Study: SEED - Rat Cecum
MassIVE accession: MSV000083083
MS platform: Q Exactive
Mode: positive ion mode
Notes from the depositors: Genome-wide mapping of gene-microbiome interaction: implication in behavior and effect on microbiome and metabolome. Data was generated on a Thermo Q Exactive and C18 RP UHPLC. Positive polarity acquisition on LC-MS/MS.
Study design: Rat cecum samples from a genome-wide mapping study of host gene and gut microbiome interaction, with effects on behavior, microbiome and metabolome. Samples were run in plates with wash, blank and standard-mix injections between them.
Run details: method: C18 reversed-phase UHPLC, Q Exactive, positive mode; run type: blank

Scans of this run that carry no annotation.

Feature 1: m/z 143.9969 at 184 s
m/z	I(rel)
60.9580	0.103
60.9870	0.021
62.9297	0.098
78.9976	0.066
79.0183	0.059
84.9599	0.673
88.0235	0.068
97.0077	0.294
102.0133	0.074
102.9708	0.089
103.9558	0.063
104.0091	0.029
120.0236	1.000
121.0277	0.025
121.9662	0.635
122.0193	0.985

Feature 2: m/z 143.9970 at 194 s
m/z	I(rel)
60.9581	0.125
60.9872	0.028
62.9295	0.127
78.9973	0.056
84.9599	0.695
97.0076	0.323
102.0133	0.030
102.9703	0.133
103.9557	0.079
120.0236	0.854
120.9812	0.030
121.9663	0.627
122.0193	1.000

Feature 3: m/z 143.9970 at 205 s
m/z	I(rel)
60.9582	0.089
62.9295	0.129
78.9973	0.080
79.0181	0.099
84.9599	0.739
88.0236	0.020
97.0077	0.259
102.0129	0.060
102.9703	0.092
103.9559	0.095
120.0237	0.899
120.9809	0.021
121.0272	0.026
121.9662	0.756
122.0193	1.000

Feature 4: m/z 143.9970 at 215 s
m/z	I(rel)
60.9581	0.106
60.9868	0.021
62.9295	0.153
70.0129	0.033
78.9973	0.039
79.0182	0.122
84.9598	0.634
88.0233	0.069
97.0077	0.358
102.0132	0.073
102.9702	0.102
103.9558	0.129
120.0237	0.831
120.9805	0.021
121.0268	0.024
121.9662	0.817
122.0193	1.000

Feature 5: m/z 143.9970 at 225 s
m/z	I(rel)
60.9582	0.096
60.9870	0.024
62.9295	0.142
70.0129	0.040
78.9973	0.075
79.0180	0.196
84.9599	0.659
88.0232	0.085
97.0076	0.267
102.0132	0.086
102.9703	0.105
103.9554	0.146
104.0085	0.037
120.0236	0.782
121.0271	0.032
121.9662	1.000
122.0193	0.998

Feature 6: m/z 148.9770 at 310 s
m/z	I(rel)
64.9278	0.413
79.0979	0.391
106.9486	0.377
121.0285	1.000
135.9224	0.454

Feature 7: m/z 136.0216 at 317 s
m/z	I(rel)
70.9420	0.031
90.8719	0.032
109.0761	0.125
111.9687	0.036
136.0215	1.000

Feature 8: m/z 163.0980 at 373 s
m/z	I(rel)
72.9375	0.108
100.0245	0.558
113.9635	0.567
118.0350	0.091
131.9744	0.132
140.9722	0.099
163.0978	1.000

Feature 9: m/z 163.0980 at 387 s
m/z	I(rel)
72.9373	0.088
100.0243	0.465
113.9640	0.409
118.0350	0.080
120.1139	0.045
131.9745	0.198
139.9820	0.073
140.0300	0.048
145.0659	0.044
163.0978	1.000

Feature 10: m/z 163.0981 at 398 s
m/z	I(rel)
72.9376	0.159
100.0244	0.448
105.0336	0.490
113.9638	0.605
118.0358	0.080
122.0715	0.057
131.9743	0.079
134.8412	0.041
140.9729	0.076
147.0922	0.047
163.0986	1.000

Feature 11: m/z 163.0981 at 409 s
m/z	I(rel)
55.9307	0.031
69.9506	0.037
72.9374	0.162
100.0243	0.259
101.8821	0.036
105.0337	0.141
113.9639	0.395
118.0353	0.088
131.9745	0.087
140.0302	0.058
140.9724	0.072
163.0978	1.000

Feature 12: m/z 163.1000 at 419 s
m/z	I(rel)
72.9372	0.105
82.0139	0.048
90.9475	0.038
100.0244	0.226
105.0337	0.047
113.9636	0.333
118.0349	0.044
122.0713	0.047
123.0792	0.039
131.9744	0.174
142.0911	0.030
163.0977	1.000

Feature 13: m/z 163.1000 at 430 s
m/z	I(rel)
72.9374	0.173
90.9478	0.044
100.0244	0.236
105.0336	0.055
113.9637	0.522
118.0347	0.056
122.0714	0.043
123.0791	0.057
131.9744	0.200
136.0860	0.040
140.9720	0.050
163.0975	1.000

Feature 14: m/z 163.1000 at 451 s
m/z	I(rel)
72.9374	0.114
100.0244	0.130
113.9636	0.455
117.9811	0.026
122.0715	0.043
131.9744	0.182
144.9448	0.027
163.0981	1.000

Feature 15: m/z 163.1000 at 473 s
m/z	I(rel)
62.9378	0.018
72.9377	0.115
90.9481	0.034
100.0245	0.022
112.9672	0.026
113.9639	0.428
122.0715	0.047
123.0798	0.034
131.9741	0.163
136.0875	0.023
147.0917	0.026
163.0978	1.000

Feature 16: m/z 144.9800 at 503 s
m/z	I(rel)
62.9295	0.182
103.9556	0.122
121.9662	1.000
144.9823	0.044

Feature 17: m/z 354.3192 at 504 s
m/z	I(rel)
57.0498	0.057
61.0108	0.326
62.9903	0.074
71.0858	0.129
75.0263	0.262
77.0055	0.263
77.0417	0.060
79.0212	0.439
93.0368	0.584
95.0160	1.000
107.0525	0.060
117.0731	0.440
121.0685	0.072
131.0888	0.720
135.0843	0.095
147.0835	0.111
159.8776	0.077
295.2821	0.086
313.2914	0.108
314.2933	0.079
331.3031	0.267
354.3214	0.071

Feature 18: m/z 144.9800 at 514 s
m/z	I(rel)
62.9295	0.198
103.9556	0.127
121.9662	1.000
144.9823	0.047

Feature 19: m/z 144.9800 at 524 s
m/z	I(rel)
62.9295	0.205
103.9555	0.128
121.9662	1.000
144.9820	0.045

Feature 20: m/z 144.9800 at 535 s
m/z	I(rel)
62.9295	0.213
103.9557	0.141
121.9663	1.000
144.9823	0.045

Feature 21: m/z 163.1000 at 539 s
m/z	I(rel)
51.0572	0.010
72.9374	0.145
80.9478	0.012
82.0286	0.018
90.9476	0.050
91.9119	0.015
92.8676	0.011
95.0597	0.014
105.0335	0.047
113.9638	0.456
122.0711	0.075
123.0552	0.013
123.0665	0.013
123.0787	0.051
123.0919	0.017
131.9747	0.138
135.0923	0.016
136.0871	0.024
140.0821	0.016
146.0715	0.023
147.0914	0.021
148.9628	0.012
163.0979	1.000

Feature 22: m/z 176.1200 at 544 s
m/z	I(rel)
51.9349	0.049
133.0764	0.069
134.0719	0.115
135.0448	0.074
135.0555	0.065
135.0665	0.092
135.0919	0.096
135.9270	0.115
149.1082	0.092
153.9367	0.102
159.0918	0.082
161.0979	0.058
176.1180	1.000

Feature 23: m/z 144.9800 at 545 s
m/z	I(rel)
62.9295	0.201
103.9556	0.140
121.9662	1.000
144.9822	0.045

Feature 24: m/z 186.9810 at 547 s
m/z	I(rel)
65.8933	0.061
80.0382	0.067
88.0217	0.688
122.9644	1.000
145.9813	0.155
154.9548	0.086

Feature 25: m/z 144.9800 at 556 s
m/z	I(rel)
62.9295	0.199
103.9556	0.142
121.9662	1.000
144.9822	0.049

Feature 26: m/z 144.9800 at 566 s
m/z	I(rel)
62.9294	0.209
103.9556	0.120
121.9661	1.000
144.9823	0.051

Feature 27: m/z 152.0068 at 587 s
m/z	I(rel)
62.0173	0.047
88.0044	1.000
88.9795	0.052
89.0019	0.092
97.0096	0.604
100.0143	0.111
111.0203	0.106
115.9642	0.092
133.9746	0.084
135.0551	0.066

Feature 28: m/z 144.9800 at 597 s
m/z	I(rel)
62.9295	0.202
103.9554	0.118
121.9662	1.000
144.9825	0.043

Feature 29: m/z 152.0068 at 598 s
m/z	I(rel)
88.0044	1.000
89.0022	0.182
97.0094	0.700
115.9644	0.414
135.0557	0.109

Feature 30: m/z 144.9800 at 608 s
m/z	I(rel)
62.9295	0.225
103.9558	0.132
121.9662	1.000
144.9824	0.053
